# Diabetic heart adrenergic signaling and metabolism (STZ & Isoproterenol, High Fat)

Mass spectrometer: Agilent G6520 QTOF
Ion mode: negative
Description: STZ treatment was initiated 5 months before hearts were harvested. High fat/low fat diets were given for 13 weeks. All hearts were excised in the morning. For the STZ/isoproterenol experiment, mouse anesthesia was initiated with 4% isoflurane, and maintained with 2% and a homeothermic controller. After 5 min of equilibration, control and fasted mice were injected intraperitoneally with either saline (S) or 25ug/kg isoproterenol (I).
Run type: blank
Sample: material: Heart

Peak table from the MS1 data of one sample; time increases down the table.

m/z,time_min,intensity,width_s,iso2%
528.717,5.97,2.4e3,30,-
518.757,5.97,2.4e3,12,-
460.796,5.97,2.2e3,10,-
440.843,5.97,2.1e3,22,-
263.090,5.99,5.6e3,16,-
310.922,5.99,3.9e3,100,-
604.761,5.99,2.6e3,21,-
510.751,5.99,2.5e3,28,-
508.755,5.99,2.4e3,29,-
284.039,6.00,3.4e3,77,-
576.720,6.00,3.0e3,29,-
662.721,6.00,2.5e3,22,-
728.688,6.00,2.0e3,13,-
558.756,6.00,1.9e3,30,-
775.421,6.00,1.9e3,44,-
624.722,6.00,1.9e3,13,-
730.678,6.00,1.8e3,13,-
566.739,6.00,1.6e3,10,-
786.650,6.00,1.5e3,17,-
262.058,6.02,4.6e3,78,-
364.797,6.02,3.0e3,33,-
506.814,6.02,2.9e3,49,-
574.726,6.02,2.8e3,27,-
874.502,6.02,2.4e3,15,-
710.719,6.02,2.0e3,16,-
568.708,6.02,1.9e3,30,-
546.804,6.02,1.9e3,22,-
498.874,6.02,1.4e3,10,-
616.713,6.03,2.5e3,23,-
710.727,6.03,1.9e3,21,-
720.679,6.03,1.8e3,13,-
718.731,6.03,1.5e3,13,-
518.763,6.05,2.7e3,26,-
614.721,6.05,2.3e3,18,-
844.575,6.05,2.2e3,15,-
846.598,6.05,2.2e3,21,-
634.679,6.05,2.2e3,26,-
664.718,6.05,1.7e3,19,-
674.672,6.05,1.4e3,17,-
516.768,6.07,3.9e3,32,-
